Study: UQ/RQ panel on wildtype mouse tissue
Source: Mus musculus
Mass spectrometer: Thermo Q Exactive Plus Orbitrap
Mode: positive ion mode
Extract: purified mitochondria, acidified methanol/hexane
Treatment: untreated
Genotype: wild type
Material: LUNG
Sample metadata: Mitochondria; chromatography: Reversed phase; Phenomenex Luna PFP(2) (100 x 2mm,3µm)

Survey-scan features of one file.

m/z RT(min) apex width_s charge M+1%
905.595 2.17 1.8e4 52 - -
781.592 2.17 1.8e4 9 - -
785.590 2.17 1.6e4 29 - -
814.540 2.18 1.7e4 8 - -
722.498 2.18 1.6e4 1 - -
785.582 2.18 1.5e4 2 - -
757.558 2.19 2.2e4 11 - -
954.789 2.19 1.3e4 4 - -
667.499 2.20 1.3e4 3 - -
722.504 2.21 1.6e4 5 - -
804.573 2.21 1.4e4 4 - -
737.579 2.21 1.5e4 33 - -
719.549 2.22 1.5e4 25 - -
811.594 2.22 2.7e4 27 - -
816.713 2.23 1.6e4 7 - -
870.707 2.25 1.4e4 2 - -
629.554 2.27 1.5e4 6 - -
902.753 2.29 1.4e4 59 - -
846.617 2.29 2.0e4 24 - -
814.544 2.31 1.7e4 9 - -
785.583 2.31 1.3e4 2 - -
629.552 2.36 1.4e4 6 - -
814.537 2.44 1.5e4 1 - -
870.692 2.44 1.4e4 3 - -
819.597 2.44 1.3e4 18 - -
629.550 2.45 1.5e4 6 - -
781.591 2.46 1.7e4 15 - -
722.501 2.46 1.7e4 15 - -
789.637 2.47 2.1e4 30 - -
814.545 2.47 1.6e4 2 - -
870.704 2.48 1.4e4 4 - -
814.537 2.48 1.5e4 1 - -
745.563 2.49 1.6e4 34 - -
629.544 2.49 1.4e4 1 - -
778.570 2.52 1.8e4 36 1 34
764.544 2.52 1.3e4 6 - -
870.695 2.53 1.3e4 2 - -
766.549 2.54 2.6e4 29 - -
781.595 2.54 1.8e4 2 - -
814.545 2.54 1.5e4 2 - -
814.535 2.55 1.5e4 2 - -
795.574 2.58 1.3e4 10 - -
841.570 2.58 1.3e4 28 - -
846.627 2.60 1.3e4 2 - -
812.525 2.61 4.9e4 122 - -
814.534 2.62 2.1e4 5 - -
874.743 2.62 1.5e4 2 1 50
955.794 2.62 1.5e4 5 - -
737.582 2.62 2.7e4 6 - -
789.630 2.63 3.9e4 7 - -
745.571 2.63 1.8e4 3 - -
830.563 2.63 1.3e4 3 1 56
844.690 2.63 4.0e4 6 - -
718.559 2.63 3.5e4 4 1 49
832.587 2.63 3.1e4 5 1 52
954.790 2.63 2.6e4 6 - -
886.763 2.63 2.3e4 6 - -
748.585 2.63 1.4e4 2 - -
952.771 2.63 1.3e4 5 - -
901.746 2.63 4.1e4 6 1 65
794.577 2.63 3.3e4 34 1 44
763.606 2.63 3.2e4 6 - -
870.701 2.63 2.9e4 5 1 58
798.532 2.63 1.3e4 1 - -
804.558 2.64 2.8e4 4 1 47
927.761 2.64 1.6e4 6 - -
856.583 2.64 1.3e4 5 - -
807.575 2.64 3.6e4 5 - -
728.523 2.64 1.9e4 5 1 51
845.693 2.64 2.1e4 5 - -
926.760 2.64 2.6e4 7 - -
816.712 2.65 2.4e4 19 - -
648.455 2.65 1.7e4 4 - -
922.726 2.65 1.6e4 4 - -
858.704 2.65 1.6e4 3 - -
764.537 2.65 1.5e4 1 - -
747.575 2.65 1.7e4 3 - -
795.593 2.65 1.4e4 2 - -
812.518 2.66 5.0e4 18 - -
721.565 2.66 1.5e4 4 - -
874.714 2.66 1.3e4 2 - -
745.562 2.66 1.9e4 11 - -
846.614 2.67 1.8e4 4 - -
817.469 2.68 1.5e4 2 - -
841.569 2.69 1.3e4 16 - -
629.548 2.72 1.4e4 9 - -
747.584 2.72 1.5e4 3 - -
838.549 2.73 2.0e4 9 - -
628.541 2.74 2.5e4 17 1 51
789.643 2.75 1.9e4 1 - -
846.616 2.78 1.8e4 14 - -
819.596 2.78 1.3e4 9 - -
793.573 2.78 1.3e4 4 - -
644.496 2.79 1.6e4 66 - -
763.613 2.80 1.6e4 1 - -
747.575 2.83 1.4e4 7 - -
804.578 2.83 1.4e4 11 - -
816.707 2.84 1.6e4 2 - -
796.570 2.84 1.3e4 3 - -
814.542 2.84 1.6e4 4 - -
814.532 2.84 1.5e4 2 - -
838.541 2.85 2.1e4 3 - -
737.582 2.85 1.8e4 15 - -
672.534 2.86 2.9e4 5 1 38
718.550 2.86 2.9e4 28 - -
807.576 2.86 1.7e4 13 - -
814.543 2.86 1.6e4 7 - -
809.591 2.86 2.1e4 4 - -
870.706 2.87 1.6e4 5 - -
832.592 2.87 1.6e4 5 - -
780.579 2.87 4.2e4 12 1 44
754.541 2.87 4.1e4 5 1 43
745.563 2.87 1.8e4 39 - -
747.575 2.87 1.3e4 7 - -
671.533 2.88 4.6e4 4 - -
804.567 2.88 1.6e4 4 - -
785.583 2.89 2.0e4 8 - -
816.712 2.89 1.8e4 5 - -
812.524 2.93 4.0e4 4 - -
795.576 2.94 1.4e4 16 - -
870.691 2.94 1.4e4 4 - -
781.586 2.97 1.5e4 30 - -
814.548 2.98 1.6e4 1 - -
747.574 2.99 1.3e4 28 - -
629.554 2.99 1.6e4 8 - -
814.537 3.00 1.3e4 2 - -
720.555 3.05 2.0e4 4 - -
722.503 3.07 1.6e4 38 - -
795.575 3.09 1.3e4 35 - -
764.545 3.12 1.3e4 20 - -
629.546 3.16 1.3e4 4 - -
844.696 3.17 1.7e4 30 - -
870.694 3.19 1.4e4 24 - -
629.552 3.29 1.3e4 16 - -
789.637 3.32 1.9e4 47 - -
838.542 3.33 2.0e4 5 - -
737.578 3.33 1.3e4 6 - -
834.243 3.37 1.9e4 105 - -
764.546 3.47 1.3e4 24 - -
722.501 3.62 1.7e4 40 - -
731.575 3.63 1.6e4 7 - -
700.570 3.79 1.4e4 6 1 68
629.557 3.85 1.7e4 8 - -
846.618 3.86 2.1e4 57 1 52
708.506 3.88 3.7e4 177 - -
905.596 3.88 1.8e4 79 - -
819.598 3.89 1.7e4 14 - -
751.544 3.89 1.3e4 8 - -
814.699 3.91 4.4e4 11 - -
858.715 3.91 4.1e4 10 - -
772.510 3.91 2.9e4 3 - -
914.764 3.91 2.6e4 6 1 68
828.548 3.91 2.3e4 4 1 51
635.457 3.91 2.2e4 6 - -
740.547 3.91 1.8e4 9 1 56
634.539 3.91 1.7e4 3 - -
976.768 3.91 1.5e4 5 1 70
893.675 3.91 1.3e4 8 - -
705.528 3.91 1.3e4 9 - -
804.568 3.92 4.1e4 4 1 57
952.775 3.92 3.8e4 6 1 55
922.727 3.92 3.8e4 4 1 65
950.759 3.92 3.7e4 4 - -
816.715 3.92 3.7e4 10 - -
894.697 3.92 2.9e4 4 - -
830.561 3.92 2.5e4 4 - -
892.683 3.92 2.5e4 6 - -
614.369 3.92 2.4e4 3 1 35
940.776 3.92 2.4e4 10 1 85
859.706 3.92 2.3e4 12 - -
798.530 3.92 2.2e4 5 - -
856.584 3.92 2.2e4 4 - -
868.689 3.92 2.2e4 6 - -
875.744 3.92 2.1e4 4 - -
898.736 3.92 1.8e4 4 - -
885.750 3.92 1.8e4 4 - -
948.738 3.92 1.6e4 5 - -
708.495 3.93 4.9e4 2 - -
978.789 3.93 2.5e4 6 1 65
742.545 3.93 2.2e4 9 1 54
629.539 3.93 1.6e4 7 - -
920.702 3.93 1.3e4 4 - -
793.588 3.94 2.5e4 4 - -
623.505 3.94 1.8e4 12 - -
818.472 3.94 1.5e4 6 - -
860.742 3.94 1.5e4 9 - -
888.575 3.94 1.3e4 7 - -
818.604 3.97 3.7e4 39 - -
745.573 3.97 2.9e4 10 - -
764.534 3.97 2.6e4 9 - -
603.538 3.98 3.2e4 15 - -
874.716 3.98 2.5e4 5 - -
623.511 3.98 2.0e4 10 - -
781.592 3.99 4.1e4 17 - -
725.528 3.99 2.9e4 12 - -
846.626 3.99 2.9e4 11 - -
772.588 3.99 2.1e4 4 - -
837.536 4.00 3.7e4 6 - -
767.559 4.00 2.8e4 11 - -
747.582 4.00 2.5e4 9 - -
871.714 4.00 2.3e4 7 - -
704.538 4.02 2.8e4 17 - -
838.528 4.02 2.4e4 2 - -
647.358 4.02 2.4e4 9 - -
714.534 4.02 1.7e4 5 - -
635.984 4.02 1.5e4 6 - -
978.780 4.02 1.4e4 7 - -
624.507 4.02 1.3e4 12 - -
728.566 4.03 5.0e4 9 - -
694.538 4.03 1.5e4 6 - -
770.577 4.04 4.8e4 12 1 48
738.505 4.04 3.5e4 2 1 49
763.598 4.04 2.9e4 8 - -
669.328 4.04 2.7e4 8 - -
818.446 4.04 2.5e4 4 - -
693.427 4.04 2.2e4 7 - -
795.600 4.04 2.0e4 16 - -
875.722 4.04 1.3e4 6 - -
750.542 4.05 4.7e4 18 - -
748.541 4.05 3.2e4 8 - -
819.471 4.05 1.6e4 12 - -
701.412 4.05 1.3e4 4 - -
682.495 4.06 1.8e4 4 - -
646.473 4.06 1.4e4 9 - -
852.427 4.06 1.3e4 12 - -
749.535 4.07 2.6e4 12 - -
938.452 4.07 2.2e4 8 - -
815.542 4.07 1.9e4 15 - -
952.580 4.07 1.5e4 6 1 80
604.456 4.07 1.5e4 6 - -
861.496 4.07 1.4e4 6 - -
652.504 4.08 2.3e4 2 - -
697.529 4.08 1.3e4 5 - -
806.596 4.09 2.9e4 6 - -
804.608 4.09 2.8e4 12 - -
864.505 4.09 2.1e4 7 - -
611.183 4.09 1.8e4 9 3 103
710.487 4.09 1.6e4 4 - -
858.689 4.09 1.5e4 5 - -
833.440 4.10 3.4e4 12 1 59
604.397 4.10 2.9e4 9 - -
622.442 4.10 1.8e4 8 - -
653.549 4.10 1.5e4 2 - -
908.544 4.11 2.9e4 6 1 45
730.433 4.11 2.5e4 6 - -
662.407 4.11 1.4e4 4 - -
689.523 4.12 4.6e4 12 - -
723.512 4.12 4.2e4 14 - -
721.474 4.12 3.4e4 7 - -
604.386 4.12 3.0e4 6 - -
651.403 4.12 2.9e4 4 - -
682.485 4.12 2.8e4 12 - -
647.473 4.12 2.0e4 6 - -
634.981 4.12 1.5e4 12 - -
637.391 4.12 1.4e4 9 - -
614.369 4.13 3.7e4 3 - -
772.601 4.13 2.8e4 9 - -
696.527 4.13 2.7e4 9 - -
625.389 4.13 2.7e4 8 - -
795.442 4.13 2.6e4 6 - -
646.464 4.13 2.6e4 9 - -
796.547 4.13 2.5e4 3 - -
762.588 4.13 2.5e4 5 - -
824.619 4.13 2.2e4 9 - -
685.508 4.13 2.1e4 6 - -
858.529 4.13 1.7e4 11 - -
626.489 4.14 4.5e4 9 - -
670.515 4.14 4.0e4 4 - -
730.427 4.14 3.8e4 5 - -
674.503 4.14 3.4e4 13 - -
652.538 4.14 2.8e4 2 - -
638.656 4.14 2.5e4 11 - -
737.554 4.14 2.4e4 8 - -
702.406 4.14 2.1e4 8 - -
727.550 4.14 1.6e4 4 - -
820.487 4.14 1.4e4 10 - -
610.500 4.15 3.9e4 9 - -
638.536 4.15 2.2e4 8 - -
712.572 4.15 2.2e4 6 - -
685.203 4.15 1.3e4 10 - -
892.669 4.15 1.3e4 4 - -
635.989 4.16 4.6e4 11 - -
781.088 4.16 4.3e4 14 - -
701.555 4.16 4.0e4 9 - -
876.669 4.16 3.5e4 10 1 35
608.483 4.16 3.3e4 12 - -
860.648 4.16 2.6e4 7 - -
687.392 4.16 1.9e4 4 - -
916.653 4.16 1.5e4 4 - -
863.626 4.16 1.4e4 3 - -
752.067 4.17 5.0e4 14 1 25
774.596 4.17 4.8e4 14 1 57
619.962 4.17 4.8e4 10 - -
665.008 4.17 4.7e4 14 - -
832.643 4.17 4.5e4 18 - -
660.489 4.17 4.4e4 16 - -
717.559 4.17 4.3e4 20 - -
654.348 4.17 4.0e4 4 - -
714.542 4.17 3.7e4 10 - -
608.476 4.17 3.4e4 9 1 42
789.602 4.17 3.2e4 6 - -
694.549 4.17 3.0e4 9 - -
839.642 4.17 2.9e4 3 - -
936.556 4.17 2.8e4 3 - -
740.550 4.17 2.7e4 7 - -
632.636 4.17 2.7e4 6 - -
854.577 4.17 2.3e4 21 - -
731.425 4.17 2.2e4 6 - -
817.608 4.17 1.8e4 6 - -
624.476 4.17 1.6e4 5 - -
797.531 4.17 1.5e4 9 - -
757.455 4.17 1.3e4 12 - -
629.514 4.18 4.3e4 10 - -
659.509 4.18 3.6e4 8 - -
731.567 4.18 3.5e4 6 - -
704.526 4.18 3.2e4 9 - -
647.464 4.18 2.6e4 4 - -
868.144 4.18 2.4e4 9 - -
820.630 4.18 2.1e4 6 - -
869.684 4.18 1.7e4 3 - -
730.407 4.19 4.8e4 7 - -
799.596 4.19 4.0e4 4 - -
698.532 4.19 3.8e4 9 - -
839.128 4.19 2.9e4 13 - -
875.636 4.19 1.4e4 6 - -
742.568 4.20 4.3e4 9 1 72
810.108 4.20 4.3e4 12 - -
697.515 4.20 4.1e4 6 - -
812.649 4.20 2.9e4 5 - -
699.519 4.20 2.7e4 7 - -
925.674 4.20 2.7e4 5 - -
858.653 4.20 2.4e4 6 - -
766.070 4.20 2.4e4 11 - -
655.370 4.20 2.1e4 12 - -
893.687 4.20 1.9e4 7 - -
922.732 4.20 1.8e4 4 - -
919.694 4.20 1.8e4 10 - -
921.704 4.20 1.8e4 5 - -
713.553 4.20 1.7e4 7 - -
625.484 4.20 1.7e4 7 - -
870.692 4.20 1.6e4 4 - -
664.002 4.20 1.6e4 15 - -
775.443 4.20 1.5e4 11 - -
684.558 4.21 4.4e4 14 - -
742.579 4.21 3.1e4 11 - -
631.469 4.21 2.5e4 11 - -
989.706 4.21 1.6e4 4 - -
620.964 4.21 1.4e4 12 - -
789.615 4.22 3.5e4 10 - -
668.543 4.22 3.3e4 8 - -
638.550 4.22 2.9e4 5 - -
630.483 4.22 2.8e4 5 - -
904.699 4.22 2.6e4 15 - -
990.711 4.22 2.3e4 6 - -
968.690 4.22 2.0e4 7 - -
922.719 4.22 1.7e4 7 - -
654.335 4.23 4.6e4 2 - -
615.587 4.23 4.4e4 7 1 38
692.530 4.23 4.1e4 24 - -
618.473 4.23 3.8e4 4 - -
632.621 4.23 3.6e4 3 - -
816.647 4.23 3.5e4 11 - -
956.734 4.23 3.3e4 11 - -
756.590 4.23 3.2e4 6 - -
800.595 4.23 2.8e4 4 - -
829.604 4.23 2.5e4 8 - -
724.603 4.23 2.5e4 6 - -
679.008 4.23 1.9e4 12 - -
948.699 4.23 1.7e4 6 - -
931.676 4.23 1.6e4 4 - -
751.065 4.23 1.6e4 10 - -
929.662 4.23 1.5e4 6 - -
838.634 4.24 5.1e4 12 - -
701.401 4.24 4.2e4 13 - -
840.666 4.24 4.1e4 8 - -
703.560 4.24 3.4e4 2 - -
796.643 4.24 3.3e4 5 1 76
989.695 4.24 3.1e4 9 - -
844.631 4.24 2.9e4 17 - -
741.568 4.24 2.8e4 5 2 45
924.649 4.24 2.6e4 9 - -
819.601 4.24 2.5e4 8 - -
918.693 4.24 2.4e4 7 - -
894.701 4.24 2.4e4 10 - -
708.026 4.24 2.1e4 12 - -
945.685 4.24 1.8e4 7 - -
910.172 4.24 1.7e4 4 - -
889.637 4.24 1.7e4 3 - -
722.038 4.24 1.6e4 12 - -
693.020 4.24 1.5e4 11 - -
849.633 4.24 1.4e4 7 - -
652.546 4.25 4.2e4 4 - -
845.633 4.25 3.2e4 14 - -
785.592 4.25 3.1e4 12 - -
761.590 4.25 2.9e4 4 - -
683.523 4.25 2.5e4 4 - -
861.497 4.25 2.4e4 20 - -
768.626 4.25 2.3e4 6 - -
862.648 4.25 1.8e4 7 - -
855.604 4.25 1.7e4 5 - -
